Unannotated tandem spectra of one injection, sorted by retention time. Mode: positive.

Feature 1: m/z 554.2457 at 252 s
m/e,int (%)
110.006,3.6
121.106,5.5
126.022,5.2
129.064,3.8
148.001,7.2
159.112,3.9
161.133,3.6
184.070,7.0
208.050,3.2
227.175,4.3
480.293,4.9
500.219,5.4
518.224,12.6
519.205,6.6
526.234,4.1
536.237,31.7
537.244,21.3
538.230,5.6
539.242,3.5
554.245,100.0

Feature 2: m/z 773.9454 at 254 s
m/e,int (%)
462.266,18.4
463.270,5.5
480.277,100.0
481.281,29.0
482.279,9.3
498.288,23.2
499.290,7.1
516.298,9.6
517.302,3.0

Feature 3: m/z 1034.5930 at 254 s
m/e,int (%)
462.266,19.5
463.269,6.2
480.277,100.0
481.280,32.9
482.279,9.7
498.287,24.7
499.290,7.9
516.298,9.4
1031.588,9.3
1032.591,6.1

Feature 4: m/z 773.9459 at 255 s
m/e,int (%)
126.021,3.9
462.266,22.6
463.269,7.5
480.277,100.0
481.280,29.3
482.279,9.5
498.287,25.8
499.290,8.7
516.298,10.0

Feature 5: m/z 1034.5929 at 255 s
m/e,int (%)
462.267,19.4
463.270,6.2
480.277,100.0
481.280,29.8
482.278,9.5
498.287,24.5
499.291,7.8
516.300,8.0
1031.591,8.8
1032.593,5.7

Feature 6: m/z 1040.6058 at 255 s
m/e,int (%)
462.271,5.1
480.225,7.0
480.279,73.5
481.284,36.0
482.273,16.2
498.290,28.5
499.292,13.0
500.286,6.8
516.303,35.8
517.310,6.0
518.299,3.4
533.319,9.6
534.329,4.9
538.280,11.3
539.294,9.8
1031.371,4.0
1031.590,100.0
1032.594,61.1
1033.602,24.7
1034.578,10.3
1034.622,10.1
1036.594,3.8

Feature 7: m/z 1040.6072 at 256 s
m/e,int (%)
462.266,12.1
463.253,3.7
480.229,10.9
480.278,100.0
481.206,3.3
481.279,25.1
498.231,8.0
498.294,32.3
499.256,4.9
499.292,12.7
500.290,5.7
516.307,18.7
517.295,10.4
533.241,5.4
533.332,18.3
534.299,4.2
535.326,5.2
538.280,19.7
539.285,5.9
1031.336,3.2
1031.371,4.7
1031.445,3.3
1031.589,98.5
1032.593,59.7
1032.770,3.8
1033.599,29.7
1033.816,4.4
1034.577,8.2
1035.597,3.5

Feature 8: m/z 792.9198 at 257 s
m/e,int (%)
126.022,13.7
276.132,3.4
373.274,3.4
462.262,31.2
463.274,5.8
480.274,100.0
481.277,28.5
482.281,12.4
483.284,8.1
498.291,13.8
499.292,18.2
500.207,3.5
501.210,3.2
516.298,5.5
517.297,6.4
520.193,3.4
533.320,7.5
538.275,10.6
539.281,6.8

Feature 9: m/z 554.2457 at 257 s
m/e,int (%)
109.066,4.0
117.071,4.0
123.079,4.8
126.021,15.2
137.087,5.7
147.983,4.1
172.070,3.9
177.129,4.2
184.074,20.8
187.145,6.9
199.114,4.4
205.167,4.4
210.064,3.9
213.134,4.8
297.232,4.1
309.255,4.8
319.243,9.1
337.254,13.1
338.141,5.3
355.267,7.0
375.148,6.3
392.107,4.0
416.299,4.6
484.278,3.9
498.287,6.4
500.217,7.2
518.170,4.4
518.221,27.1
519.215,4.8
536.237,66.7
537.233,16.8
554.245,100.0

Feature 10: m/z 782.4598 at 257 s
m/e,int (%)
126.021,3.1
462.265,17.7
463.272,4.1
480.279,100.0
481.279,25.7
482.271,10.2
498.288,29.0
499.292,7.2
500.282,3.6
516.293,20.7
517.303,4.7
533.326,4.3
538.280,15.1
539.281,6.2

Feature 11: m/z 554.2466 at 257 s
m/e,int (%)
95.080,2.9
105.071,3.3
126.022,6.1
148.004,4.2
175.134,2.3
186.108,2.7
203.149,2.3
206.109,2.7
229.159,2.4
248.136,2.5
269.187,2.4
319.242,3.3
337.243,5.6
462.270,4.9
480.273,8.7
500.209,2.7
500.239,3.8
518.227,27.9
519.238,3.6
520.226,2.9
536.236,36.7
537.246,17.2
538.203,3.4
538.237,4.7
552.322,2.5
554.247,100.0

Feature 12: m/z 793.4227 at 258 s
m/e,int (%)
126.020,5.1
355.263,5.0
373.280,3.5
462.232,5.5
462.270,25.4
463.269,13.9
465.273,4.6
480.276,100.0
481.282,35.4
482.275,21.6
498.224,4.7
498.281,13.6
516.300,7.2
533.328,3.3
538.281,13.3
539.240,3.8
539.287,8.2
554.294,3.9
774.853,3.7

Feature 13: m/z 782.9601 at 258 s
m/e,int (%)
126.022,6.4
185.133,3.5
337.250,3.6
355.257,4.2
462.267,25.4
463.278,6.3
478.256,3.3
480.275,100.0
481.280,44.3
482.276,16.8
496.288,3.6
498.293,34.6
499.296,12.5
516.301,35.8
517.301,11.5
533.338,12.9
534.320,5.4
538.280,18.8
539.282,6.6

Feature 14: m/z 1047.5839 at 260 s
m/e,int (%)
185.157,3.2
325.262,3.0
462.280,6.1
478.163,4.7
478.263,100.0
479.265,29.3
480.277,29.3
481.279,11.2
496.274,64.2
497.280,21.4
498.280,12.5
514.282,73.2
515.288,38.4
516.286,5.5
517.300,4.8
532.293,56.7
533.301,13.6
534.305,3.1
536.276,7.1
538.292,3.2
990.183,4.6
1029.566,6.5
1036.614,3.2
1045.560,7.5

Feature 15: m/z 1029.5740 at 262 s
m/e,int (%)
126.023,3.4
460.251,4.7
462.191,5.5
462.266,14.1
478.261,10.7
479.262,3.6
480.280,38.4
481.283,13.5
496.210,6.2
496.272,100.0
497.274,17.6
498.291,18.3
499.279,6.0
514.290,12.1
516.289,4.7

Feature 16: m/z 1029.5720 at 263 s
m/e,int (%)
110.075,3.4
143.113,5.0
145.061,4.7
156.100,4.0
169.059,6.1
185.135,3.6
299.170,3.8
335.196,6.4
337.257,4.3
351.179,4.0
355.276,3.4
457.269,5.1
462.265,37.9
463.267,6.2
464.267,4.9
478.265,10.0
480.276,81.3
481.198,3.6
481.276,25.9
482.269,5.5
482.296,5.1
496.272,100.0
497.279,20.7
498.238,3.8
498.282,35.4
514.278,23.2
515.233,3.4
515.287,19.0
516.296,10.4
517.292,3.4
664.972,6.5
780.395,3.7
855.963,5.0
899.385,4.0
967.322,3.7
1011.622,4.4

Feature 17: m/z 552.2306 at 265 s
m/e,int (%)
104.106,5.7
140.120,5.6
145.044,5.0
148.005,11.3
177.121,4.6
184.070,15.9
197.163,4.1
227.009,4.3
235.110,4.4
241.129,4.5
353.248,4.9
446.053,4.2
446.233,5.4
460.258,6.3
488.177,4.8
488.223,4.9
508.238,4.8
517.221,4.5
534.208,18.8
535.223,5.4
536.247,11.0
552.227,100.0

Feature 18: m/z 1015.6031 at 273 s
m/e,int (%)
337.257,9.6
462.271,100.0
463.273,28.8
464.281,15.1
465.288,4.1
480.281,66.3
481.284,22.0
482.286,10.2
498.292,60.9
499.294,17.8
500.291,5.3
516.302,30.9
517.306,10.2
1015.613,3.1

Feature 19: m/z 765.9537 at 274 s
m/e,int (%)
337.253,11.3
462.272,100.0
463.223,4.7
463.273,31.7
464.282,21.3
465.294,7.6
480.188,3.1
480.284,88.1
481.285,28.1
482.290,12.1
483.296,3.3
498.294,93.4
499.295,25.3
500.290,8.7
516.236,3.9
516.305,57.6
517.312,15.1
518.302,4.2

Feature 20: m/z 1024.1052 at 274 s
m/e,int (%)
226.153,3.8
462.267,19.4
463.270,6.0
480.280,44.5
481.292,6.7
496.275,5.3
498.187,4.8
498.234,4.7
498.290,85.9
499.292,26.1
500.303,4.3
501.307,3.9
515.991,3.6
516.305,100.0
517.305,33.5
518.252,3.1
518.297,9.0
519.310,8.9
533.330,3.5
1011.571,3.8
1013.627,3.0
1014.601,4.8
1015.605,59.1
1016.611,32.7
1017.603,13.8
1018.593,8.2
1019.621,4.9

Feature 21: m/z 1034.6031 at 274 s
m/e,int (%)
337.254,5.7
462.270,100.0
463.272,35.0
464.273,9.8
480.280,89.6
481.284,29.4
482.283,8.4
498.291,95.1
499.294,30.1
500.294,10.1
516.302,49.1
517.305,16.9
518.304,5.5
1031.600,30.4
1032.600,20.7
1034.600,4.1

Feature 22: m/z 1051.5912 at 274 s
m/e,int (%)
462.270,14.5
463.269,6.3
480.280,33.4
481.294,7.2
482.269,5.3
498.287,50.5
499.290,13.5
500.302,5.8
516.227,4.1
516.302,73.1
517.302,15.5
533.330,59.4
534.332,14.0
535.332,9.3
536.336,3.6
538.286,7.0
1031.491,3.7
1031.600,100.0
1032.605,64.1
1033.600,38.0
1034.606,15.6
1035.604,6.8
1036.619,3.2
1048.637,6.0
1049.623,6.3

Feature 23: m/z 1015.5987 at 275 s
m/e,int (%)
103.056,5.4
152.001,3.2
161.055,3.4
163.111,3.4
211.148,4.4
223.158,3.8
260.105,4.7
337.253,8.6
379.269,3.5
462.269,100.0
462.355,3.4
463.154,3.2
463.268,43.4
464.260,14.4
480.276,73.2
481.284,24.4
482.283,5.4
498.238,10.8
498.290,52.1
499.297,19.3
500.294,6.2
516.303,40.0
517.303,9.0

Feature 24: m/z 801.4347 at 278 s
m/e,int (%)
126.024,5.6
189.093,6.6
209.113,6.0
319.237,6.1
337.251,6.0
338.265,5.6
410.192,5.5
462.276,100.0
463.262,13.5
464.273,10.0
480.281,43.6
481.284,11.0
498.117,5.9
498.291,56.7
499.285,16.3
499.318,10.6
516.307,52.4
517.312,11.9
518.293,11.5
533.322,15.6
534.331,11.6
538.277,9.2
560.248,9.5
586.312,6.1

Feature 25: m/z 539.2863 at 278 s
m/e,int (%)
61.924,5.3
99.060,5.0
145.092,6.4
148.005,100.0
150.006,11.8
159.130,6.2
171.029,5.9
184.077,9.8
213.973,6.1
241.195,5.4
258.156,5.3
319.248,11.3
320.234,7.7
338.268,6.3
359.233,18.4
361.193,5.3
377.253,6.9
389.157,5.8
391.206,5.7
395.253,32.2
396.257,12.2
413.269,54.3
414.281,8.5
462.277,8.8
484.246,32.3
485.262,22.9
486.252,6.5
500.224,6.5
502.207,9.1
502.267,30.7
503.263,11.6
520.265,16.7
521.279,6.4
536.236,5.8
537.240,7.0
539.292,8.1

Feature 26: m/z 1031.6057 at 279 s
m/e,int (%)
337.260,9.3
462.275,100.0
463.279,31.2
464.270,9.1
480.284,85.8
481.286,23.6
482.279,8.3
498.294,77.3
499.296,27.9
500.291,5.9
516.309,41.4
517.311,12.6
518.307,5.7
1031.606,11.7

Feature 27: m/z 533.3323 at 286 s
m/e,int (%)
105.071,6.1
126.024,40.5
133.101,13.3
159.120,18.3
161.136,8.3
175.149,8.9
184.058,7.2
185.101,7.0
187.117,8.4
191.115,7.3
199.150,17.7
208.064,18.4
209.132,19.9
211.150,12.3
213.167,13.5
217.167,7.4
227.145,29.2
227.187,10.0
229.162,14.9
242.169,6.8
248.115,6.9
295.211,7.4
319.249,20.0
320.251,9.6
337.256,35.0
338.259,32.7
339.261,8.3
408.225,10.3
420.210,8.1
437.135,6.2
461.233,6.2
462.274,100.0
463.279,46.8
464.279,11.0
478.258,6.8
480.282,8.3

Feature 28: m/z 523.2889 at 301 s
m/e,int (%)
146.110,3.1
148.003,100.0
149.005,5.1
339.269,6.4
340.270,5.0
359.188,3.1
486.263,42.3
487.271,18.7
504.263,10.6
505.272,3.9

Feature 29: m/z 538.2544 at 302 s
m/e,int (%)
95.081,5.4
97.066,4.9
104.105,5.7
107.072,5.0
148.006,14.9
186.102,9.5
208.062,5.1
215.150,5.4
241.183,5.0
268.126,5.1
401.203,5.9
502.231,20.0
504.248,6.5
520.244,19.0
521.238,8.1
536.183,5.0
536.240,15.8
538.255,100.0

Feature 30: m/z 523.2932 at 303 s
m/e,int (%)
130.069,4.5
137.094,5.0
148.004,100.0
149.999,8.0
151.075,4.7
153.119,4.3
174.130,4.1
175.154,6.4
211.074,4.6
211.128,5.7
227.119,5.1
242.182,4.3
311.102,4.7
367.174,4.6
378.274,4.6
466.284,6.3
486.269,39.5
487.270,12.8
504.285,5.2
520.259,4.1

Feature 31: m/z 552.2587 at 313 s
m/e,int (%)
104.107,13.4
184.073,100.0
185.072,6.6
293.209,7.4
367.248,4.7
532.301,3.5
550.313,21.9

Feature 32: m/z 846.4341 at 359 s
m/e,int (%)
110.068,3.2
119.085,100.0
120.089,10.0
135.082,26.7
136.083,4.7
147.062,8.3
247.091,4.2
281.138,26.1
282.135,6.4
366.147,3.9
415.211,98.0
416.213,28.0
417.219,5.2
432.236,5.5
437.197,10.1

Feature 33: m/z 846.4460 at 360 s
m/e,int (%)
119.085,79.7
120.087,9.9
135.080,26.5
136.086,3.0
147.066,6.3
281.140,25.1
282.139,5.9
415.213,100.0
416.219,25.1
417.217,4.4
437.194,13.4

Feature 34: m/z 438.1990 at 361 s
m/e,int (%)
98.984,34.3
107.076,31.9
120.085,28.5
154.950,34.3
158.070,27.5
169.036,33.4
175.099,28.0
198.083,33.4
254.937,30.9
266.835,30.4
289.126,27.5
331.135,34.8
438.195,100.0

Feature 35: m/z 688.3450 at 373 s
m/e,int (%)
91.046,7.2
96.048,6.0
96.072,6.5
110.060,7.0
117.073,5.9
124.078,6.6
140.070,11.6
142.073,5.9
147.065,6.0
152.072,7.8
160.096,6.8
161.100,6.0
169.101,5.8
170.078,14.8
171.083,6.9
175.111,7.2
184.040,9.9
184.075,16.7
188.092,24.1
213.168,6.2
238.051,8.3
239.230,5.9
290.001,8.1
290.040,7.7
335.026,7.0
354.274,6.3
361.270,11.4
363.246,6.1
385.274,100.0
386.277,28.0
471.163,7.5
481.219,18.6
507.241,6.1
508.279,6.3
604.310,8.5
670.331,9.9

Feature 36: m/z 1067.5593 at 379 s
m/e,int (%)
88.040,9.8
106.051,33.3
138.054,5.3
155.009,6.8
203.175,5.1
260.055,8.6
263.234,6.8
269.236,7.3
287.233,11.3
337.213,4.9
337.276,58.1
338.277,18.0
361.275,51.7
362.249,5.5
362.280,16.1
374.270,7.9
385.276,11.0
417.252,12.9
441.244,6.2
442.238,5.3
502.296,5.7
504.269,14.9
505.280,7.6
522.283,72.1
523.281,21.3
524.269,10.4
526.292,5.8
527.294,4.7
528.277,15.3
529.264,5.1
544.258,9.5
545.264,7.6
546.283,100.0
547.290,35.8
548.291,11.9
568.261,8.6

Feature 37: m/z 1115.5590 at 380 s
m/e,int (%)
106.052,46.5
151.113,7.3
173.020,14.3
184.071,12.0
187.148,4.9
203.180,7.7
242.044,10.9
260.054,11.0
269.233,9.4
270.231,6.0
287.236,23.2
311.237,6.5
361.229,4.7
361.273,57.1
362.279,10.1
374.266,16.1
385.273,33.6
386.283,15.5
441.241,5.9
459.251,5.6
481.236,6.3
520.348,10.7
521.350,7.6
528.275,14.3
529.269,6.0
546.287,79.6
546.363,4.6
547.291,16.4
548.289,5.0
552.270,17.9
568.266,96.7
569.273,38.2
570.282,100.0
571.285,60.1
572.285,12.5
592.260,8.0

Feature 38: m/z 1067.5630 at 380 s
m/e,int (%)
138.053,3.6
184.073,62.8
185.076,3.8
204.088,4.0
287.237,3.2
337.269,10.4
361.277,11.0
385.275,4.9
502.344,3.6
504.278,5.1
520.341,100.0
521.342,30.9
522.293,19.7
522.347,10.2
523.288,5.1
528.301,3.5
546.285,18.8
547.295,5.2

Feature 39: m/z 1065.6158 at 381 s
m/e,int (%)
184.073,85.0
185.077,10.5
502.331,3.7
520.343,100.0
521.341,26.3
522.352,4.2
542.320,16.1
543.324,4.3
544.338,9.9
1063.673,3.8

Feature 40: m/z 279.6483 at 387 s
m/e,int (%)
86.096,7.8
99.981,3.6
104.108,59.3
105.110,4.0
112.016,3.4
112.992,24.5
118.913,4.1
119.084,3.6
121.062,3.4
125.002,26.8
131.001,13.1
135.920,7.9
136.933,10.5
149.013,9.3
154.942,8.3
162.898,3.4
162.946,9.8
163.018,4.6
165.014,3.2
166.035,4.9
172.953,12.5
180.959,11.9
184.074,100.0
185.074,17.7
190.962,13.4
192.955,3.9
198.967,15.7
204.986,4.0
210.966,4.1
216.980,33.3
217.985,4.5
228.982,9.4
230.993,4.1
240.022,6.0
241.112,4.5
255.002,4.6

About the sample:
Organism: Mus musculus
Acquired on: maXis
Study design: Blood samples from antibiotic-treated mice were profiled by mass spectrometry.
Sample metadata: method: maXis qTOF; material: blood
Dataset: Antibiotic Mice blood 2.11.19
Keywords: antibiotics
